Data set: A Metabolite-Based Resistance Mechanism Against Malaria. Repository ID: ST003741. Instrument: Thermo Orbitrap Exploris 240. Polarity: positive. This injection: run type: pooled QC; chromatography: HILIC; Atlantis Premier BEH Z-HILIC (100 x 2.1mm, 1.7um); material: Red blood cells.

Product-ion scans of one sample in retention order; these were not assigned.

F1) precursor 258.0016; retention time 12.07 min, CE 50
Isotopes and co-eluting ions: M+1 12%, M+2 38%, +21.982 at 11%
|Peak|mass/charge|Height %|
|:-:|:-:|:-:|
|1|161.1596|24|
|2|168.0069|100|
|3|168.9908|27|
|4|182.1241|24|

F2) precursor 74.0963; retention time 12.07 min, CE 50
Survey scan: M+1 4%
|Peak|mass/charge|Height %|
|:-:|:-:|:-:|
|1|46.0651|10|
|2|74.0964|100|

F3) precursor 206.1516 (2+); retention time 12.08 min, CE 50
|Peak|mass/charge|Height %|
|:-:|:-:|:-:|
|1|58.0651|35|
|2|60.0808|13|
|3|66.1287|4|
|4|70.0652|19|
|5|84.0808|38|
|6|128.1074|4|
|7|138.0909|5|
|8|184.1561|7|
|9|206.1520|100|
|10|241.1552|14|

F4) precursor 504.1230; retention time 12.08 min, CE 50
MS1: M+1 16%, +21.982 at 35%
|Peak|mass/charge|Height %|
|:-:|:-:|:-:|
|1|63.2775|25|
|2|70.5167|20|
|3|110.0708|100|
|4|137.0460|52|
|5|156.0767|65|
|6|173.6710|20|
|7|184.5380|20|

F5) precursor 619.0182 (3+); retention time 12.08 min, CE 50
|Peak|mass/charge|Height %|
|:-:|:-:|:-:|
|1|402.3544|79|
|2|648.3760|87|
|3|694.8520|77|
|4|1328.1715|100|

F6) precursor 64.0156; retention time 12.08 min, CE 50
|Peak|mass/charge|Height %|
|:-:|:-:|:-:|
|1|44.3532|100|

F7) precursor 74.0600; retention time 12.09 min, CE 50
|Peak|mass/charge|Height %|
|:-:|:-:|:-:|
|1|46.0651|100|

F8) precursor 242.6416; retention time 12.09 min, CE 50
|Peak|mass/charge|Height %|
|:-:|:-:|:-:|
|1|58.0650|68|
|2|84.0807|100|
|3|88.0389|89|
|4|121.9891|52|
|5|130.8728|56|
|6|197.8354|57|

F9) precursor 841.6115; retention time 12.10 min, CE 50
|Peak|mass/charge|Height %|
|:-:|:-:|:-:|
|1|411.8859|66|
|2|458.8108|76|
|3|479.7896|74|
|4|532.9858|71|
|5|839.1658|100|

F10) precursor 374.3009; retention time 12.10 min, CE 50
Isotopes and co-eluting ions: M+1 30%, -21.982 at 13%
|Peak|mass/charge|Height %|
|:-:|:-:|:-:|
|1|52.8497|86|
|2|61.9392|97|
|3|76.2236|85|
|4|76.9781|86|
|5|80.3850|89|
|6|91.2238|95|
|7|99.6883|100|

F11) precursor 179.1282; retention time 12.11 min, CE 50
|Peak|mass/charge|Height %|
|:-:|:-:|:-:|
|1|49.9165|55|
|2|70.0656|60|
|3|70.9009|49|
|4|84.0808|100|
|5|105.0421|49|

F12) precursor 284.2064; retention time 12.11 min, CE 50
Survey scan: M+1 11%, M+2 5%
|Peak|mass/charge|Height %|
|:-:|:-:|:-:|
|1|161.4830|100|
|2|164.2031|96|
|3|271.4225|95|

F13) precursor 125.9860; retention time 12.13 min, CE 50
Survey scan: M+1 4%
|Peak|mass/charge|Height %|
|:-:|:-:|:-:|
|1|44.0672|37|
|2|55.9818|38|
|3|84.9597|56|
|4|108.0444|100|

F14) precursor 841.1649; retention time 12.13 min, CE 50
|Peak|mass/charge|Height %|
|:-:|:-:|:-:|
|1|430.4673|95|
|2|485.4488|81|
|3|504.6197|95|
|4|509.4852|82|
|5|554.9868|96|
|6|602.4778|84|
|7|624.1370|100|
|8|764.4457|86|
|9|820.5316|86|
|10|837.2418|90|

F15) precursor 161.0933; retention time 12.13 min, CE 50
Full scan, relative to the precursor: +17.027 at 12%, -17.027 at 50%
|Peak|mass/charge|Height %|
|:-:|:-:|:-:|
|1|87.0740|12|
|2|114.0847|100|
|3|115.0882|47|
|4|125.8622|13|
|5|161.0934|14|

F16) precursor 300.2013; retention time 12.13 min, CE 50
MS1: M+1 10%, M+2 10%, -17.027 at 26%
|Peak|mass/charge|Height %|
|:-:|:-:|:-:|
|1|61.8332|82|
|2|94.3960|98|
|3|98.6844|98|
|4|131.3119|90|
|5|159.2570|78|
|6|220.4294|100|

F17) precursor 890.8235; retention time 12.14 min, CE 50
|Peak|mass/charge|Height %|
|:-:|:-:|:-:|
|1|496.2550|88|
|2|767.4305|100|

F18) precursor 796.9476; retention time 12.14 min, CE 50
|Peak|mass/charge|Height %|
|:-:|:-:|:-:|
|1|794.0657|100|

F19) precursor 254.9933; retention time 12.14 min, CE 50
|Peak|mass/charge|Height %|
|:-:|:-:|:-:|
|1|94.5261|79|
|2|120.3558|88|
|3|155.9988|100|
|4|164.9991|78|

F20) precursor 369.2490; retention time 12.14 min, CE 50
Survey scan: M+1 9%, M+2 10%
|Peak|mass/charge|Height %|
|:-:|:-:|:-:|
|1|58.0652|82|
|2|84.0809|60|
|3|348.8172|35|
|4|369.2523|100|

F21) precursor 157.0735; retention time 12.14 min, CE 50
|Peak|mass/charge|Height %|
|:-:|:-:|:-:|
|1|83.0607|4|
|2|84.0639|7|
|3|94.0485|7|
|4|95.0605|3|
|5|96.0640|7|
|6|110.0712|18|
|7|111.0751|100|
|8|113.1079|6|

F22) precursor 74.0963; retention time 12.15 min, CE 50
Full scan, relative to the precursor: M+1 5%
|Peak|mass/charge|Height %|
|:-:|:-:|:-:|
|1|46.0651|11|
|2|74.0964|100|

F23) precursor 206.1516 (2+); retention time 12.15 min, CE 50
|Peak|mass/charge|Height %|
|:-:|:-:|:-:|
|1|58.0651|41|
|2|60.0806|9|
|3|70.0651|28|
|4|84.0808|42|
|5|88.0215|6|
|6|128.1070|7|
|7|183.1496|8|
|8|184.1577|6|
|9|206.1519|100|
|10|241.1553|11|

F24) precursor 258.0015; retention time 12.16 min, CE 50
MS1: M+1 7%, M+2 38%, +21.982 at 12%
|Peak|mass/charge|Height %|
|:-:|:-:|:-:|
|1|83.0604|26|
|2|87.0563|21|
|3|129.0328|21|
|4|165.9906|28|
|5|168.0061|100|
|6|168.9896|44|

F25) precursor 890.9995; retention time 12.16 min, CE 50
|Peak|mass/charge|Height %|
|:-:|:-:|:-:|
|1|891.2117|100|
|2|1206.6792|94|

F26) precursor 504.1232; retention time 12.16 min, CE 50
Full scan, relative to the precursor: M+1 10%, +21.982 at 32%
|Peak|mass/charge|Height %|
|:-:|:-:|:-:|
|1|110.0712|100|
|2|198.1152|46|
|3|202.0871|34|
|4|336.6624|44|
|5|445.6767|43|

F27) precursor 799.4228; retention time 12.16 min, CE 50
|Peak|mass/charge|Height %|
|:-:|:-:|:-:|
|1|84.0810|62|
|2|86.0964|64|
|3|110.0714|100|
|4|126.0924|56|
|5|184.0204|58|
|6|277.7093|63|
|7|552.5108|57|
|8|612.9551|58|

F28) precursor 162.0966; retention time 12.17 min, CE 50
|Peak|mass/charge|Height %|
|:-:|:-:|:-:|
|1|87.0738|10|
|2|98.0613|6|
|3|100.0770|8|
|4|115.0880|100|
|5|162.0967|17|

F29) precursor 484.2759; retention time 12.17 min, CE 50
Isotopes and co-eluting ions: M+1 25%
|Peak|mass/charge|Height %|
|:-:|:-:|:-:|
|1|58.0650|51|
|2|84.0807|100|
|3|272.5418|11|
|4|484.2775|59|

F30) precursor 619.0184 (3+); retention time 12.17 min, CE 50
|Peak|mass/charge|Height %|
|:-:|:-:|:-:|
|1|365.6218|100|
|2|660.4855|99|

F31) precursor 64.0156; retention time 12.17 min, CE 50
|Peak|mass/charge|Height %|
|:-:|:-:|:-:|
|1|53.6909|100|
|2|54.7824|75|

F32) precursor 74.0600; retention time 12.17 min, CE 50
|Peak|mass/charge|Height %|
|:-:|:-:|:-:|
|1|46.0651|100|
|2|74.0600|5|

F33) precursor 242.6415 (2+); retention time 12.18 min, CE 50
|Peak|mass/charge|Height %|
|:-:|:-:|:-:|
|1|58.0651|80|
|2|67.0543|24|
|3|84.0808|100|
|4|88.0391|80|
|5|134.0449|25|
|6|153.6126|36|
|7|240.1697|57|
|8|242.6423|28|
|9|306.2188|34|
|10|369.2505|25|

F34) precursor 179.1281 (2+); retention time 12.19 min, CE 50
|Peak|mass/charge|Height %|
|:-:|:-:|:-:|
|1|55.3296|48|
|2|67.0544|52|
|3|84.0809|100|
|4|89.5723|50|
|5|124.5791|57|
|6|138.9934|53|
|7|142.1935|58|
|8|147.0022|57|

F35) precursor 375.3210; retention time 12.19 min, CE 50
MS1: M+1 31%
|Peak|mass/charge|Height %|
|:-:|:-:|:-:|
|1|51.0078|100|
|2|79.5606|83|
|3|89.5287|84|
|4|233.4910|86|

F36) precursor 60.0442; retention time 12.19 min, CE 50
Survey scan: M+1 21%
|Peak|mass/charge|Height %|
|:-:|:-:|:-:|
|1|42.0337|2|
|2|43.0178|35|
|3|60.0443|100|

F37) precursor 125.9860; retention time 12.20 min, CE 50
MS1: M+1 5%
|Peak|mass/charge|Height %|
|:-:|:-:|:-:|
|1|42.0945|34|
|2|84.9601|42|
|3|94.5151|35|
|4|99.3992|32|
|5|108.0446|100|

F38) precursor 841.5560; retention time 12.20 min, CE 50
|Peak|mass/charge|Height %|
|:-:|:-:|:-:|
|1|869.5942|95|
|2|1478.8210|100|

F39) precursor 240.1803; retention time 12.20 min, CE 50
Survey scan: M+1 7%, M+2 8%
|Peak|mass/charge|Height %|
|:-:|:-:|:-:|
|1|77.0172|82|
|2|80.5349|84|
|3|135.6777|82|
|4|141.2980|78|
|5|166.0303|100|
|6|206.4455|95|

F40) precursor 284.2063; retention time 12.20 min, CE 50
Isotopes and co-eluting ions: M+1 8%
|Peak|mass/charge|Height %|
|:-:|:-:|:-:|
|1|68.9965|97|
|2|78.8186|95|
|3|119.9297|88|
|4|120.8923|97|
|5|228.4162|100|
|6|271.4767|98|

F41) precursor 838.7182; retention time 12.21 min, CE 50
|Peak|mass/charge|Height %|
|:-:|:-:|:-:|
|1|228.7389|86|
|2|467.8451|100|

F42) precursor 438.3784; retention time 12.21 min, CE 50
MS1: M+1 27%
|Peak|mass/charge|Height %|
|:-:|:-:|:-:|
|1|89.0599|100|
|2|105.9304|91|
|3|215.0290|97|
|4|426.7842|100|

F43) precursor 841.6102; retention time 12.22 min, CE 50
|Peak|mass/charge|Height %|
|:-:|:-:|:-:|
|1|503.2704|90|
|2|554.5187|100|
|3|767.4406|92|

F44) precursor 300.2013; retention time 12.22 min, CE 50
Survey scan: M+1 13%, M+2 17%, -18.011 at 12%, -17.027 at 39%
|Peak|mass/charge|Height %|
|:-:|:-:|:-:|
|1|50.4422|82|
|2|53.7917|86|
|3|54.6128|88|
|4|93.7715|90|
|5|228.4172|100|

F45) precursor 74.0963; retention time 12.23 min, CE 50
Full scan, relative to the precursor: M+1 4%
|Peak|mass/charge|Height %|
|:-:|:-:|:-:|
|1|46.0651|10|
|2|74.0964|100|

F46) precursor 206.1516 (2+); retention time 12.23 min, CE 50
|Peak|mass/charge|Height %|
|:-:|:-:|:-:|
|1|58.0650|30|
|2|60.0809|12|
|3|70.0653|22|
|4|84.0807|41|
|5|86.1414|5|
|6|206.1521|100|
|7|231.9230|6|
|8|312.5903|6|

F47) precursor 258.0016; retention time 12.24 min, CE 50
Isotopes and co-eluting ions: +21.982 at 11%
|Peak|mass/charge|Height %|
|:-:|:-:|:-:|
|1|59.8380|77|
|2|65.1580|84|
|3|66.9336|77|
|4|95.3699|95|
|5|100.5997|90|
|6|125.4800|92|
|7|197.3011|89|
|8|200.9980|100|

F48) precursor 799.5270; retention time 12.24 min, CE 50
|Peak|mass/charge|Height %|
|:-:|:-:|:-:|
|1|84.0810|94|
|2|110.0712|100|
|3|201.8801|43|
|4|228.1747|49|
|5|312.9235|45|

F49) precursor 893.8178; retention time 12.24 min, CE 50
|Peak|mass/charge|Height %|
|:-:|:-:|:-:|
|1|110.0711|100|
|2|120.0809|39|
|3|132.0815|39|
|4|238.7977|40|
|5|322.2982|35|
|6|381.1379|47|

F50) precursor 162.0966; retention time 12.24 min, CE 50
|Peak|mass/charge|Height %|
|:-:|:-:|:-:|
|1|87.0736|11|
|2|98.0616|6|
|3|100.0771|7|
|4|115.0880|100|
|5|162.0968|18|

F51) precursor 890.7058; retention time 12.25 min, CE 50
|Peak|mass/charge|Height %|
|:-:|:-:|:-:|
|1|440.1652|66|
|2|510.2570|75|
|3|767.4433|81|
|4|890.7156|100|

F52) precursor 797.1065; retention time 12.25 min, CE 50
|Peak|mass/charge|Height %|
|:-:|:-:|:-:|
|1|420.4314|100|
|2|605.8233|99|

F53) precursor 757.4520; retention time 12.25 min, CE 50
|Peak|mass/charge|Height %|
|:-:|:-:|:-:|
|1|84.0807|52|
|2|86.0967|34|
|3|110.0712|100|
|4|406.2565|29|
|5|489.7098|31|
|6|704.5516|28|

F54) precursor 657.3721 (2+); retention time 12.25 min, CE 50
|Peak|mass/charge|Height %|
|:-:|:-:|:-:|
|1|206.8375|88|
|2|519.0443|100|

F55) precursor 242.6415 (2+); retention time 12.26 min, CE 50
|Peak|mass/charge|Height %|
|:-:|:-:|:-:|
|1|58.0651|76|
|2|84.0806|100|
|3|88.0393|78|
|4|134.0451|19|
|5|153.6128|25|
|6|185.1277|35|
|7|240.1697|55|
|8|242.6424|35|
|9|306.2185|33|
|10|369.2500|24|

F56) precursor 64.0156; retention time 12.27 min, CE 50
|Peak|mass/charge|Height %|
|:-:|:-:|:-:|
|1|42.3890|87|
|2|43.5351|99|
|3|43.8187|89|
|4|43.9393|82|
|5|45.3448|88|
|6|45.4782|100|
|7|45.9812|85|
|8|46.7175|81|
|9|50.8341|84|
|10|53.6032|91|

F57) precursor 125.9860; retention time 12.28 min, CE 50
|Peak|mass/charge|Height %|
|:-:|:-:|:-:|
|1|73.0728|37|
|2|84.9603|73|
|3|108.0447|100|

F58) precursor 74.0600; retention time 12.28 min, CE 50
|Peak|mass/charge|Height %|
|:-:|:-:|:-:|
|1|46.0651|100|
|2|74.0601|5|

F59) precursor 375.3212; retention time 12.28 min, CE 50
|Peak|mass/charge|Height %|
|:-:|:-:|:-:|
|1|51.2194|86|
|2|53.8213|77|
|3|70.0658|97|
|4|144.6110|84|
|5|243.8273|83|
|6|321.3157|88|
|7|368.6011|100|

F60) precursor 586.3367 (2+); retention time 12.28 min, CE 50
|Peak|mass/charge|Height %|
|:-:|:-:|:-:|
|1|228.4181|100|
|2|270.4061|92|

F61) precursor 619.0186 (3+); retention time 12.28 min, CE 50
|Peak|mass/charge|Height %|
|:-:|:-:|:-:|
|1|171.8049|95|
|2|176.7153|80|
|3|240.2016|86|
|4|508.6361|100|
|5|647.7582|91|
|6|752.3866|89|

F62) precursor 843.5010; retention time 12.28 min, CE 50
|Peak|mass/charge|Height %|
|:-:|:-:|:-:|
|1|107.5985|65|
|2|110.0718|100|
|3|362.0796|69|
|4|477.6638|71|

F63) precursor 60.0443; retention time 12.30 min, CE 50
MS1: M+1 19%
|Peak|mass/charge|Height %|
|:-:|:-:|:-:|
|1|40.2777|1|
|2|42.0339|2|
|3|43.0178|35|
|4|60.0443|100|

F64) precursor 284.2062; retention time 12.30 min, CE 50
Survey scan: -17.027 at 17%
|Peak|mass/charge|Height %|
|:-:|:-:|:-:|
|1|113.1643|89|
|2|126.5749|100|
|3|168.9846|88|
|4|260.5549|97|

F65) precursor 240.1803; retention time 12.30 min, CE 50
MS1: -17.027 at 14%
|Peak|mass/charge|Height %|
|:-:|:-:|:-:|
|1|73.9514|64|
|2|80.9091|64|
|3|209.6440|79|
|4|228.4276|100|

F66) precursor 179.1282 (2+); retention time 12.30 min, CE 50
|Peak|mass/charge|Height %|
|:-:|:-:|:-:|
|1|68.3660|60|
|2|91.6174|78|
|3|149.1925|68|
|4|228.4307|100|
|5|237.3786|74|
|6|295.9420|73|

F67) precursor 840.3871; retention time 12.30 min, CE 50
|Peak|mass/charge|Height %|
|:-:|:-:|:-:|
|1|110.0714|100|
|2|170.0952|29|
|3|187.0275|36|
|4|485.4091|29|
|5|509.5275|36|
|6|519.5231|34|
|7|579.3788|39|
|8|775.9166|37|

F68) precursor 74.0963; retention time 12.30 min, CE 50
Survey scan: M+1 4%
|Peak|mass/charge|Height %|
|:-:|:-:|:-:|
|1|46.0651|11|
|2|74.0964|100|

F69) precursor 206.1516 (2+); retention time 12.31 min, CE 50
|Peak|mass/charge|Height %|
|:-:|:-:|:-:|
|1|55.8211|9|
|2|58.0651|28|
|3|60.0809|9|
|4|63.1579|9|
|5|70.0652|16|
|6|84.0805|40|
|7|90.2907|9|
|8|206.1515|100|
|9|241.1540|12|
|10|242.2848|8|

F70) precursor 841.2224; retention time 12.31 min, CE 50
|Peak|mass/charge|Height %|
|:-:|:-:|:-:|
|1|412.2908|64|
|2|767.4360|100|

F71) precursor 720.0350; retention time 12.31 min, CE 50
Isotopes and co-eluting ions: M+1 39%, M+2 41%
|Peak|mass/charge|Height %|
|:-:|:-:|:-:|
|1|129.1190|45|
|2|136.0623|77|
|3|163.9045|41|
|4|289.9570|82|
|5|403.9904|100|
|6|434.9777|39|
|7|483.9586|97|
|8|556.5900|40|

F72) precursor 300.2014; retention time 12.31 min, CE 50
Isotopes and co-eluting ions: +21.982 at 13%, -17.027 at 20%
|Peak|mass/charge|Height %|
|:-:|:-:|:-:|
|1|54.4048|98|
|2|55.1212|91|
|3|131.9159|88|
|4|142.2643|98|
|5|157.1415|100|
|6|261.1866|98|

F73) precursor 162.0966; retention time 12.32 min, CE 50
|Peak|mass/charge|Height %|
|:-:|:-:|:-:|
|1|86.0660|3|
|2|87.0737|11|
|3|98.0614|5|
|4|100.0771|7|
|5|115.0880|100|
|6|162.0969|17|

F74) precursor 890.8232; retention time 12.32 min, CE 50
|Peak|mass/charge|Height %|
|:-:|:-:|:-:|
|1|554.3019|88|
|2|654.3652|100|
|3|779.0101|87|
|4|876.4888|97|

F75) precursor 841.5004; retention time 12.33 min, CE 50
|Peak|mass/charge|Height %|
|:-:|:-:|:-:|
|1|470.8184|100|

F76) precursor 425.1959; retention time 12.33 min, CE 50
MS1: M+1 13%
|Peak|mass/charge|Height %|
|:-:|:-:|:-:|
|1|51.9114|50|
|2|95.0605|80|
|3|98.8846|56|
|4|213.2255|56|
|5|219.0692|93|
|6|278.1428|100|

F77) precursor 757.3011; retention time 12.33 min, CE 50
|Peak|mass/charge|Height %|
|:-:|:-:|:-:|
|1|83.0605|42|
|2|84.0805|75|
|3|86.0965|87|
|4|110.0710|100|
|5|120.0811|49|
|6|129.1023|48|

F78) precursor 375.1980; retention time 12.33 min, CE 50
|Peak|mass/charge|Height %|
|:-:|:-:|:-:|
|1|76.9693|80|
|2|94.1197|100|
|3|128.0863|89|
|4|250.2622|89|

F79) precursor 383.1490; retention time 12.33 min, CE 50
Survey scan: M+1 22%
|Peak|mass/charge|Height %|
|:-:|:-:|:-:|
|1|51.9819|100|
|2|106.7634|87|
|3|127.3306|99|
|4|162.0164|97|

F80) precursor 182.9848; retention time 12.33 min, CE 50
|Peak|mass/charge|Height %|
|:-:|:-:|:-:|
|1|45.0344|78|
|2|58.6545|100|
|3|94.8466|82|
|4|103.7411|88|
|5|113.9645|97|
|6|133.8846|92|

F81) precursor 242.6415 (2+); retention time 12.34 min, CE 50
|Peak|mass/charge|Height %|
|:-:|:-:|:-:|
|1|58.0651|69|
|2|67.0543|18|
|3|84.0806|100|
|4|88.0392|63|
|5|134.0449|17|
|6|153.6121|32|
|7|185.1285|18|
|8|240.1706|55|
|9|242.6424|25|
|10|306.2174|33|

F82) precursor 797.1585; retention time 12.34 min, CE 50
|Peak|mass/charge|Height %|
|:-:|:-:|:-:|
|1|409.6064|74|
|2|429.3477|77|
|3|459.7429|80|
|4|461.5328|98|
|5|499.3119|80|
|6|553.3152|91|
|7|554.6133|92|
|8|603.5031|100|
|9|656.6001|93|
|10|733.8889|90|

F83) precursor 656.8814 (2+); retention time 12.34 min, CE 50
|Peak|mass/charge|Height %|
|:-:|:-:|:-:|
|1|165.0747|100|
|2|228.8887|93|
|3|369.9901|92|

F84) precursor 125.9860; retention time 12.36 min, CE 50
|Peak|mass/charge|Height %|
|:-:|:-:|:-:|
|1|71.3080|26|
|2|73.5994|27|
|3|108.0445|100|

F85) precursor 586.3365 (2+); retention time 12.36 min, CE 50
|Peak|mass/charge|Height %|
|:-:|:-:|:-:|
|1|161.6743|92|
|2|206.9639|100|

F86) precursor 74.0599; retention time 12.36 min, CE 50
|Peak|mass/charge|Height %|
|:-:|:-:|:-:|
|1|46.0650|100|
|2|74.0601|6|

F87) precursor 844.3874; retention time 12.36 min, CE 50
|Peak|mass/charge|Height %|
|:-:|:-:|:-:|
|1|96.9989|68|
|2|110.0715|100|
|3|156.0533|70|
|4|597.3563|77|

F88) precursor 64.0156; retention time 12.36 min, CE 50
|Peak|mass/charge|Height %|
|:-:|:-:|:-:|
|1|41.2018|91|
|2|44.5479|100|
|3|52.8092|86|

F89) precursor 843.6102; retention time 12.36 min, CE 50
|Peak|mass/charge|Height %|
|:-:|:-:|:-:|
|1|110.0709|100|
|2|118.1405|64|
|3|229.4258|65|
|4|754.9472|66|

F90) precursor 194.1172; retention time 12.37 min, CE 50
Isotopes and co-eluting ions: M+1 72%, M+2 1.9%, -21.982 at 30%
|Peak|mass/charge|Height %|
|:-:|:-:|:-:|
|1|58.0650|39|
|2|96.9224|7|
|3|107.0492|16|
|4|135.0440|100|
|5|194.1168|51|

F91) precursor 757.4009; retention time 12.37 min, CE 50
|Peak|mass/charge|Height %|
|:-:|:-:|:-:|
|1|84.0807|53|
|2|86.0963|32|
|3|110.0713|100|
|4|120.0810|29|
|5|129.1019|34|
|6|231.1626|27|

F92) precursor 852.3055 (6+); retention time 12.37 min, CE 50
|Peak|mass/charge|Height %|
|:-:|:-:|:-:|
|1|412.7115|100|
|2|1347.5956|99|
|3|1485.7610|97|

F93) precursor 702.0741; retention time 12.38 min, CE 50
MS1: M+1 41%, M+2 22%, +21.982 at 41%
|Peak|mass/charge|Height %|
|:-:|:-:|:-:|
|1|97.0287|54|
|2|136.0616|100|
|3|330.9343|65|
|4|380.4281|50|
|5|394.7964|48|
|6|440.8862|47|
|7|464.3832|50|
|8|465.9898|71|
|9|562.8986|51|

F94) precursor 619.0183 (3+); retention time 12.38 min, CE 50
|Peak|mass/charge|Height %|
|:-:|:-:|:-:|
|1|171.2552|98|
|2|333.8784|95|
|3|384.9476|89|
|4|1347.6310|100|

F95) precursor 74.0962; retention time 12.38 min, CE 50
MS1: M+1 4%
|Peak|mass/charge|Height %|
|:-:|:-:|:-:|
|1|46.0650|11|
|2|74.0963|100|

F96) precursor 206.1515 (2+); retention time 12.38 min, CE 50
|Peak|mass/charge|Height %|
|:-:|:-:|:-:|
|1|58.0652|30|
|2|59.6014|10|
|3|70.0651|14|
|4|76.7733|10|
|5|77.6038|10|
|6|84.0809|35|
|7|125.0015|11|
|8|180.3378|10|
|9|191.8038|10|
|10|206.1518|100|

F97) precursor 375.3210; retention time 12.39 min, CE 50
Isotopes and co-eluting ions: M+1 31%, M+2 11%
|Peak|mass/charge|Height %|
|:-:|:-:|:-:|
|1|50.3310|78|
|2|51.6557|78|
|3|112.9277|92|
|4|121.6846|81|
|5|211.5916|100|
|6|227.1409|81|
|7|308.4704|89|

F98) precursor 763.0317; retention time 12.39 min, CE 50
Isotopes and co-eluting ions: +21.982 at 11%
|Peak|mass/charge|Height %|
|:-:|:-:|:-:|
|1|112.8542|62|
|2|127.8966|65|
|3|136.0621|100|
|4|363.1967|69|

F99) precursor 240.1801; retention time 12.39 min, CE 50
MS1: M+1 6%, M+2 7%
|Peak|mass/charge|Height %|
|:-:|:-:|:-:|
|1|69.9454|96|
|2|94.8988|81|
|3|99.9504|83|
|4|109.1324|78|
|5|149.9425|86|
|6|168.0137|79|
|7|178.9455|80|
|8|195.0868|100|
|9|211.9908|79|
|10|226.2278|91|

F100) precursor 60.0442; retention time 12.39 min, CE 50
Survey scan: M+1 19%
|Peak|mass/charge|Height %|
|:-:|:-:|:-:|
|1|42.0338|2|
|2|43.0178|36|
|3|60.0443|100|

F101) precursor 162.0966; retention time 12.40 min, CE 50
|Peak|mass/charge|Height %|
|:-:|:-:|:-:|
|1|69.0318|8|
|2|87.0738|8|
|3|115.0882|100|
|4|149.9803|7|
|5|162.0971|12|

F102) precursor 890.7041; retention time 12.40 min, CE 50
|Peak|mass/charge|Height %|
|:-:|:-:|:-:|
|1|458.2037|97|
|2|702.3137|100|

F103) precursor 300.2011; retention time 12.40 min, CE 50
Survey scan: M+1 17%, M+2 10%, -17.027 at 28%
|Peak|mass/charge|Height %|
|:-:|:-:|:-:|
|1|66.6401|100|
|2|116.2276|77|

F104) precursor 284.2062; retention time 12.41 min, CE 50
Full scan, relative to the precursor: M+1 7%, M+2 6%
|Peak|mass/charge|Height %|
|:-:|:-:|:-:|
|1|82.2615|95|
|2|91.9351|88|
|3|235.7041|100|
|4|263.9214|100|

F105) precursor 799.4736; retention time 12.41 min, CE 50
|Peak|mass/charge|Height %|
|:-:|:-:|:-:|
|1|84.0803|40|
|2|86.0962|43|
|3|110.0715|100|
|4|131.9322|22|

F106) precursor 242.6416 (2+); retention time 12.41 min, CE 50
|Peak|mass/charge|Height %|
|:-:|:-:|:-:|
|1|58.0650|67|
|2|67.0542|22|
|3|84.0807|100|
|4|88.0392|61|
|5|98.0782|17|
|6|134.0445|19|
|7|153.6124|21|
|8|240.1707|56|
|9|306.2171|30|
|10|351.2387|17|

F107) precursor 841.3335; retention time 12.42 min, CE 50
|Peak|mass/charge|Height %|
|:-:|:-:|:-:|
|1|459.7511|98|
|2|573.9968|100|
|3|767.4448|98|

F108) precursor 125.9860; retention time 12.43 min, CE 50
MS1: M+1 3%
|Peak|mass/charge|Height %|
|:-:|:-:|:-:|
|1|45.0158|44|
|2|64.9836|47|
|3|84.9601|93|
|4|108.0446|100|

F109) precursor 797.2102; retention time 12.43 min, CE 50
|Peak|mass/charge|Height %|
|:-:|:-:|:-:|
|1|3218.3713|92|
|2|3693.5085|100|

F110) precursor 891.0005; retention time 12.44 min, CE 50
|Peak|mass/charge|Height %|
|:-:|:-:|:-:|
|1|483.9528|53|
|2|654.3589|100|

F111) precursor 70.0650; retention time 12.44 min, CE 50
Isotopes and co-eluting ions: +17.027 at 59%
|Peak|mass/charge|Height %|
|:-:|:-:|:-:|
|1|70.0650|100|

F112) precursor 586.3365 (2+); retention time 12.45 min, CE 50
|Peak|mass/charge|Height %|
|:-:|:-:|:-:|
|1|129.1021|73|
|2|185.0925|52|
|3|185.1653|57|
|4|213.1606|100|
|5|229.2594|49|
|6|1020.2700|53|
|7|1100.1846|54|
|8|1145.7040|59|

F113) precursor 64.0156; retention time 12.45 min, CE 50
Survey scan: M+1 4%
|Peak|mass/charge|Height %|
|:-:|:-:|:-:|
|1|41.7608|88|
|2|45.9334|86|
|3|56.8865|100|

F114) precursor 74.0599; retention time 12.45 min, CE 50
|Peak|mass/charge|Height %|
|:-:|:-:|:-:|
|1|46.0650|100|
|2|74.0602|7|

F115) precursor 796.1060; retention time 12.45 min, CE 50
|Peak|mass/charge|Height %|
|:-:|:-:|:-:|
|1|238.5862|100|
|2|654.2202|100|

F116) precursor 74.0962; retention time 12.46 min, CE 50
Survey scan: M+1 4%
|Peak|mass/charge|Height %|
|:-:|:-:|:-:|
|1|46.0650|10|
|2|74.0964|100|

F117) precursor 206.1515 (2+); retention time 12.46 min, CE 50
|Peak|mass/charge|Height %|
|:-:|:-:|:-:|
|1|58.0651|38|
|2|60.0805|14|
|3|64.7015|12|
|4|67.7869|12|
|5|81.1774|12|
|6|84.0809|25|
|7|84.8088|12|
|8|107.2405|12|
|9|206.1516|100|
|10|370.4182|13|

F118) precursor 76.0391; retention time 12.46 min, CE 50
|Peak|mass/charge|Height %|
|:-:|:-:|:-:|
|1|46.7855|60|
|2|59.5696|67|
|3|62.6322|62|
|4|65.2574|59|
|5|72.8465|55|
|6|76.0394|100|
